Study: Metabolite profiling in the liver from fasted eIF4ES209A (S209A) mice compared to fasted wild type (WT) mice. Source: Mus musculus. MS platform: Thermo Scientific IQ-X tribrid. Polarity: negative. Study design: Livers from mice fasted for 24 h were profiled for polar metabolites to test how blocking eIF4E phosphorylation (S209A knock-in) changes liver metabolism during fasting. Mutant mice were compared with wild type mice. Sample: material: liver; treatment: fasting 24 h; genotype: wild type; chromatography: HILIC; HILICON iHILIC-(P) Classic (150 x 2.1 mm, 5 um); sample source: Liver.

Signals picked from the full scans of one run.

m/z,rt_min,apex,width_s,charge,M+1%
157.123,1.48,2.6e7,4,1,9
279.233,1.48,1.3e7,6,1,19
498.289,1.48,1.1e7,7,-,-
762.507,1.48,1.0e7,4,1,47
255.233,1.48,8.4e6,6,1,18
202.054,1.48,5.6e6,4,1,11
281.249,1.48,5.6e6,4,1,21
788.523,1.48,3.1e6,4,1,46
305.179,1.48,2.7e6,4,1,13
738.507,1.48,2.3e6,4,1,44
283.264,1.48,2.1e6,6,1,17
253.217,1.48,1.7e6,4,1,20
91.022,1.48,1.5e6,4,-,-
303.233,1.48,1.5e6,4,1,28
760.492,1.48,1.4e6,4,1,40
496.274,1.48,1.4e6,6,1,27
766.538,1.48,1.3e6,4,1,42
327.233,1.48,1.3e6,4,1,25
169.123,1.48,1.2e6,4,-,-
501.322,1.48,1.2e6,6,1,28
166.054,1.48,1.2e6,4,-,-
714.507,1.48,1.2e6,4,1,40
277.217,1.48,1.1e6,4,1,15
740.521,1.48,1.0e6,4,1,34
329.190,1.48,1.0e6,6,-,-
415.249,1.48,9.4e5,4,-,-
213.150,1.48,9.2e5,4,-,-
736.492,1.48,9.1e5,4,1,41
199.170,1.48,8.2e5,4,-,-
239.060,1.48,8.1e5,4,-,-
116.929,1.48,7.7e5,4,-,-
321.174,1.48,7.4e5,4,-,-
374.245,1.48,7.1e5,6,-,-
165.041,1.48,7.0e5,4,-,-
134.047,1.48,6.8e5,4,-,-
172.007,1.48,6.8e5,4,-,-
227.202,1.48,6.3e5,7,1,6
309.222,1.48,6.3e5,6,1,26
301.217,1.48,5.8e5,4,-,-
117.997,1.48,5.8e5,4,-,-
313.239,1.48,5.7e5,4,-,-
187.134,1.48,5.4e5,4,-,-
314.939,1.48,5.0e5,4,-,-
223.028,1.48,5.0e5,4,-,-
94.981,1.48,4.9e5,4,-,-
241.181,1.48,4.8e5,4,-,-
96.960,1.48,4.8e5,4,-,-
225.150,1.48,4.8e5,4,-,-
197.155,1.48,4.7e5,4,-,-
786.507,1.48,4.4e5,4,1,54
74.991,1.48,4.4e5,4,-,-
297.244,1.48,4.2e5,6,1,19
712.492,1.48,4.1e5,4,1,49
313.078,1.48,4.1e5,4,-,-
285.222,1.48,4.0e5,6,-,-
199.134,1.48,3.9e5,6,-,-
239.165,1.48,3.8e5,4,-,-
316.936,1.48,3.8e5,6,-,-
185.118,1.48,3.7e5,12,-,-
362.172,1.48,3.6e5,4,-,-
232.171,1.48,3.4e5,10,-,-
89.024,1.48,3.4e5,4,-,-
359.187,1.48,3.3e5,4,-,-
742.537,1.48,3.2e5,4,1,24
269.212,1.48,3.1e5,4,-,-
500.294,1.48,3.1e5,9,-,-
183.139,1.48,3.1e5,4,-,-
177.092,1.48,3.0e5,4,-,-
165.019,1.48,3.0e5,4,-,-
128.035,1.48,3.0e5,4,-,-
195.139,1.48,3.0e5,4,-,-
287.223,1.48,2.9e5,4,-,-
686.331,1.48,2.9e5,4,-,-
100.986,1.48,2.9e5,4,-,-
297.047,1.48,2.8e5,4,-,-
329.249,1.48,2.7e5,4,-,-
285.207,1.48,2.6e5,4,-,-
84.723,1.48,2.5e5,4,-,-
116.960,1.48,2.5e5,4,-,-
226.145,1.48,2.4e5,4,-,-
239.129,1.48,2.4e5,4,-,-
241.217,1.48,2.2e5,6,-,-
251.202,1.48,2.2e5,4,-,-
341.233,1.48,2.2e5,6,-,-
778.501,1.48,2.1e5,4,-,-
130.931,1.48,2.1e5,4,-,-
299.259,1.48,2.1e5,4,-,-
96.970,1.48,2.0e5,4,-,-
269.248,1.48,2.0e5,4,-,-
494.258,1.48,2.0e5,4,-,-
137.941,1.48,2.0e5,4,-,-
299.026,1.48,1.9e5,4,-,-
241.144,1.48,1.8e5,4,-,-
225.186,1.48,1.8e5,4,-,-
335.223,1.48,1.8e5,4,-,-
554.316,1.48,1.7e5,9,-,-
227.165,1.48,1.7e5,4,-,-
122.025,1.48,1.6e5,4,-,-
115.004,1.48,1.6e5,4,-,-
207.139,1.48,1.6e5,6,-,-
371.244,1.48,1.6e5,4,-,-
205.160,1.50,3.2e6,7,1,15
233.155,1.50,1.3e6,6,-,-
155.108,1.50,8.1e5,6,-,-
227.129,1.50,2.8e5,6,-,-
246.957,1.50,2.0e5,4,-,-
201.113,1.50,2.0e5,10,-,-
180.920,1.50,1.9e5,6,-,-
173.118,1.50,1.7e5,7,-,-
143.108,1.53,3.2e6,6,1,8
200.129,1.53,1.2e6,6,1,11
221.155,1.53,2.4e5,9,-,-
178.923,1.53,2.0e5,6,-,-
842.555,1.55,1.6e6,12,1,53
211.134,1.55,1.4e6,7,1,13
295.956,1.55,2.6e5,6,-,-
846.584,1.55,2.3e5,12,1,35
258.618,1.55,2.1e5,7,2,25
215.165,1.55,2.0e5,9,1,10
244.155,1.55,2.0e5,6,-,-
804.554,1.55,1.7e5,10,-,-
568.268,1.58,1.1e6,7,1,30
188.039,1.58,4.8e5,4,-,-
840.539,1.58,3.3e5,12,1,49
141.092,1.58,2.1e5,7,-,-
756.555,1.58,1.7e5,10,1,41
112.986,1.60,5.4e6,6,1,2
172.991,1.60,4.7e6,6,-,-
619.289,1.60,4.0e6,9,1,33
599.320,1.60,3.5e6,9,1,30
818.555,1.60,3.3e6,10,1,47
544.268,1.60,9.3e5,7,1,28
816.539,1.60,6.7e5,10,1,48
186.114,1.60,6.6e5,7,-,-
524.299,1.60,6.3e5,6,1,27
361.202,1.60,5.2e5,6,1,22
207.012,1.60,4.2e5,4,-,-
159.103,1.60,3.6e5,6,-,-
285.126,1.60,2.6e5,6,-,-
697.481,1.60,2.1e5,10,-,-
698.487,1.60,1.9e5,9,1,37
145.087,1.60,1.8e5,13,-,-
129.092,1.62,2.1e6,6,1,7
182.046,1.62,7.2e5,6,-,-
597.304,1.62,3.3e5,9,1,29
595.289,1.62,2.1e5,12,1,33
242.160,1.62,1.7e5,7,2,32
485.327,1.62,1.6e5,7,1,29
242.176,1.65,1.2e6,6,1,12
165.041,1.65,2.4e5,7,-,-
188.951,1.67,4.5e7,6,1,7
144.962,1.67,3.2e7,6,1,6
512.269,1.67,8.1e6,7,1,28
192.946,1.67,5.4e6,6,1,8
116.907,1.67,4.6e6,7,-,-
118.904,1.67,4.5e6,7,-,-
148.956,1.67,3.6e6,6,1,5
160.897,1.67,1.5e6,6,-,-
162.894,1.67,1.5e6,7,-,-
120.901,1.67,1.5e6,7,-,-
164.891,1.67,5.0e5,6,-,-
142.100,1.67,2.7e5,7,-,-
224.894,1.67,2.1e5,6,-,-
190.941,1.67,2.0e5,9,-,-
222.897,1.67,1.7e5,6,-,-
87.009,1.67,1.7e5,7,-,-
571.289,1.70,9.7e5,9,1,28
163.076,1.70,9.1e5,6,-,-
171.103,1.70,5.4e5,13,-,-
129.056,1.70,5.2e5,6,-,-
180.034,1.70,2.6e5,6,-,-
285.207,1.70,1.9e5,7,1,23
199.007,1.70,1.9e5,6,-,-
154.051,1.72,2.0e5,7,-,-
172.098,1.74,5.5e6,7,1,8
115.076,1.74,3.7e6,6,1,6
524.278,1.74,2.4e6,9,1,28
154.990,1.74,1.6e6,6,1,8
174.059,1.74,4.8e5,6,1,6
187.134,1.74,3.7e5,6,-,-
74.025,1.74,3.4e5,7,-,-
471.311,1.74,3.3e5,9,1,34
216.124,1.74,2.8e5,6,-,-
152.072,1.74,2.4e5,7,-,-
296.164,1.74,2.1e5,7,2,42
149.061,1.74,1.9e5,6,-,-
514.284,1.77,7.7e7,7,1,30
478.294,1.77,2.5e6,7,1,25
480.309,1.77,2.3e6,6,1,28
476.278,1.77,1.8e6,7,1,23
500.277,1.77,1.7e6,7,1,26
391.285,1.77,8.7e5,7,1,25
345.207,1.77,6.8e5,6,1,23
431.228,1.77,5.6e5,7,1,20
449.327,1.77,3.9e5,7,1,27
283.264,1.77,3.4e5,9,1,23
128.570,1.77,3.4e5,7,-,-
237.124,1.77,3.1e5,32,1,10
215.111,1.77,3.0e5,7,2,25
128.573,1.77,2.6e5,7,-,-
283.191,1.77,2.6e5,6,-,-
249.150,1.77,2.5e5,10,2,26
228.160,1.77,2.5e5,6,-,-
330.134,1.77,1.9e5,7,-,-
206.049,1.77,1.8e5,4,-,-
517.285,1.79,8.9e5,7,1,16
281.248,1.79,7.1e5,9,1,19
303.233,1.79,4.2e5,9,1,22
170.082,1.79,3.9e5,9,-,-
135.945,1.79,3.9e5,52,-,-
365.233,1.79,2.6e5,13,1,23
530.312,1.79,2.4e5,9,1,33
473.327,1.79,2.2e5,9,1,31
343.665,1.79,1.7e5,7,2,40
325.202,1.79,1.6e5,6,-,-
130.931,1.82,5.1e6,9,1,2
452.278,1.82,4.4e6,9,1,24
114.936,1.82,3.4e6,9,1,2
131.071,1.82,2.9e6,6,1,7
628.325,1.82,1.8e6,7,1,36
255.233,1.82,1.0e6,12,1,18
203.869,1.82,1.0e6,7,-,-
487.306,1.82,9.5e5,7,1,30
205.867,1.82,8.8e5,7,-,-
279.233,1.82,8.3e5,9,1,19
219.864,1.82,7.9e5,7,-,-
221.862,1.82,7.1e5,7,-,-
214.833,1.82,6.5e5,12,-,-
212.835,1.82,5.8e5,12,-,-
312.731,1.82,5.0e5,6,-,-
481.236,1.82,4.8e5,7,1,25
314.729,1.82,4.4e5,6,-,-
202.108,1.82,3.6e5,6,-,-
216.830,1.82,2.9e5,10,-,-
163.040,1.82,2.7e5,4,-,-
303.765,1.82,2.6e5,7,-,-
294.800,1.82,2.5e5,7,-,-
146.926,1.82,2.4e5,16,-,-
207.865,1.82,2.4e5,7,-,-
310.733,1.82,2.3e5,7,-,-
566.325,1.82,2.0e5,7,1,33
975.641,1.82,1.9e5,7,1,39
301.767,1.82,1.7e5,6,-,-
292.802,1.82,1.6e5,7,-,-
584.357,1.84,5.0e6,9,1,29
437.267,1.84,2.2e6,9,1,22
604.325,1.84,1.2e6,9,1,34
223.798,1.84,7.8e5,10,-,-
221.800,1.84,5.4e5,12,-,-
565.362,1.84,5.0e5,9,1,30
225.796,1.84,4.1e5,10,-,-
206.082,1.84,4.1e5,6,-,-
463.283,1.84,3.8e5,9,-,-
457.236,1.84,3.8e5,9,1,25
214.108,1.84,2.9e5,7,-,-
522.356,1.84,2.2e5,9,1,33
157.087,1.84,2.0e5,16,-,-
578.257,1.84,1.8e5,9,-,-
450.262,1.84,1.7e5,9,1,23
542.326,1.84,1.6e5,9,1,34
582.340,1.86,1.4e6,10,1,29
288.619,1.86,2.1e5,9,2,23
563.346,1.86,2.0e5,9,1,26
253.217,1.86,1.7e5,10,1,20
580.325,1.89,3.3e6,10,1,31
433.236,1.89,1.8e6,10,1,25
561.331,1.89,4.6e5,9,1,28
459.251,1.89,2.9e5,9,-,-
222.026,1.89,2.7e5,6,-,-
570.341,1.89,2.2e5,9,1,29
932.598,1.89,2.0e5,7,1,42
264.636,1.89,1.7e5,9,2,27
460.258,1.89,1.6e5,10,-,-
435.252,1.91,1.8e6,12,1,25
537.331,1.91,1.7e6,9,1,29
405.265,1.91,7.0e5,7,1,26
123.902,1.91,6.1e5,16,-,-
180.019,1.91,5.1e5,10,1,6
530.279,1.91,3.3e5,10,1,26
125.900,1.91,2.8e5,14,-,-
928.568,1.91,2.7e5,7,1,48
216.124,1.91,2.0e5,7,-,-
518.325,1.91,2.0e5,10,1,33
78.959,1.91,1.9e5,13,-,-
556.325,1.94,1.4e7,9,1,28
409.236,1.94,8.0e6,9,1,22
494.325,1.94,8.7e5,9,1,30
160.044,1.94,7.5e5,7,-,-
904.568,1.94,6.8e5,9,1,49
540.331,1.94,3.6e5,9,1,42
989.657,1.94,3.0e5,9,1,52
464.278,1.94,2.9e5,9,1,25
546.285,1.94,2.7e5,10,1,33
194.049,1.94,2.4e5,7,1,19
125.001,1.94,1.9e5,12,-,-
158.082,1.96,5.4e6,7,1,7
74.025,1.96,4.9e5,10,-,-
199.007,1.96,3.3e5,6,-,-
918.583,1.96,2.7e5,7,1,59
300.158,1.96,1.6e5,9,2,36
407.280,1.98,3.5e6,15,1,26
101.061,1.98,1.3e6,10,1,6
450.286,1.98,4.9e5,7,1,24
554.310,1.98,3.5e5,10,1,30
134.895,1.98,2.2e5,16,-,-
347.223,1.98,1.8e5,9,1,22
192.067,2.01,1.8e6,6,1,11
261.134,2.01,6.8e5,6,1,14
126.936,2.03,1.2e6,6,-,-
128.933,2.03,7.9e5,6,-,-
82.946,2.03,6.0e5,6,-,-
228.010,2.03,5.9e5,9,2,20
84.943,2.03,4.2e5,6,-,-
257.176,2.03,3.4e5,7,1,20
117.056,2.06,7.4e6,7,1,5
128.084,2.06,2.4e5,7,-,-
277.123,2.08,1.1e6,7,1,11
156.067,2.08,9.8e5,7,1,8
190.054,2.08,4.9e5,6,-,-
313.100,2.08,2.7e5,7,1,12
93.001,2.08,2.6e5,9,-,-
121.030,2.11,2.0e6,6,1,7
194.013,2.11,1.3e6,12,1,5
251.129,2.11,3.1e5,7,-,-
159.103,2.13,4.9e5,6,-,-
216.124,2.13,3.9e5,6,-,-
210.008,2.16,5.6e5,6,-,-
295.609,2.16,5.1e5,6,2,32
188.093,2.16,3.8e5,6,1,9
255.160,2.16,3.0e5,6,-,-
214.109,2.16,2.8e5,6,-,-
530.279,2.16,2.8e5,6,1,26
225.161,2.16,2.6e5,6,-,-
201.113,2.16,2.1e5,6,-,-
393.265,2.16,2.1e5,6,1,22
127.076,2.16,2.0e5,6,-,-
202.109,2.16,1.9e5,6,-,-
144.067,2.18,6.6e6,6,1,7
74.025,2.18,9.1e5,6,-,-
129.056,2.18,7.7e5,6,-,-
99.009,2.18,5.3e5,6,-,-
176.039,2.18,2.1e5,6,-,-
423.275,2.18,1.7e5,7,1,28
87.045,2.21,5.6e5,18,-,-
180.034,2.21,3.3e5,17,-,-
133.992,2.31,5.9e5,12,1,3
146.908,2.31,2.7e5,8,-,-
296.617,2.39,3.4e5,17,2,28
212.002,2.41,1.8e6,9,1,8
199.997,2.41,1.7e5,12,2,14
121.041,2.46,5.5e6,11,1,0
122.044,2.46,3.8e5,9,1,3
85.029,2.46,1.6e5,17,1,5
134.047,2.52,4.1e5,17,1,5
137.036,2.54,1.3e6,9,1,6
93.046,2.54,1.7e5,9,1,5
142.051,2.59,7.2e5,12,1,6
110.976,2.62,5.5e5,8,-,-
103.040,2.65,7.5e6,11,1,5
163.018,2.70,1.1e6,5,1,5
113.036,2.70,2.8e5,8,1,5
162.023,2.70,1.7e5,10,1,7
136.007,2.73,5.1e5,11,1,3
82.954,2.73,3.0e5,6,-,-
204.067,2.73,2.8e5,8,1,12
151.051,2.73,2.6e5,8,1,7
115.040,2.75,5.2e5,8,1,5
87.009,2.75,3.4e5,8,1,3
208.029,2.81,2.2e5,8,1,7
134.047,2.83,2.2e6,11,1,5
248.079,2.83,5.1e5,11,1,11
283.082,2.86,3.7e5,11,1,13
296.617,2.88,1.1e6,16,2,32
594.241,2.88,1.7e5,16,1,31
73.029,2.96,8.7e5,5,1,4
131.071,2.96,1.9e5,12,1,6
130.051,2.99,5.1e5,12,1,5
325.107,2.99,2.2e5,12,1,13
132.012,3.01,1.6e6,11,1,4
73.029,3.01,1.1e6,8,1,4
129.019,3.09,7.0e5,9,1,5
165.019,3.09,2.2e5,28,-,-
89.024,3.09,1.8e5,24,-,-
166.054,3.12,1.3e6,35,1,5
188.093,3.12,9.1e5,12,1,8
187.109,3.12,4.3e5,12,1,9
227.067,3.12,3.4e5,9,1,11
255.233,3.12,3.3e5,15,1,17
215.104,3.12,1.9e5,13,1,10
85.029,3.12,1.8e5,14,1,6
169.098,3.12,1.7e5,36,1,7
111.020,3.17,2.7e6,9,1,4
514.284,3.17,5.0e5,6,1,32
166.018,3.19,6.9e6,12,1,5
126.905,3.22,2.4e5,9,-,-
273.076,3.22,1.6e5,9,1,7
115.004,3.22,1.6e5,7,-,-
94.981,3.24,1.6e5,7,-,-
281.099,3.27,3.5e5,9,1,10
88.040,3.27,1.9e5,19,-,-
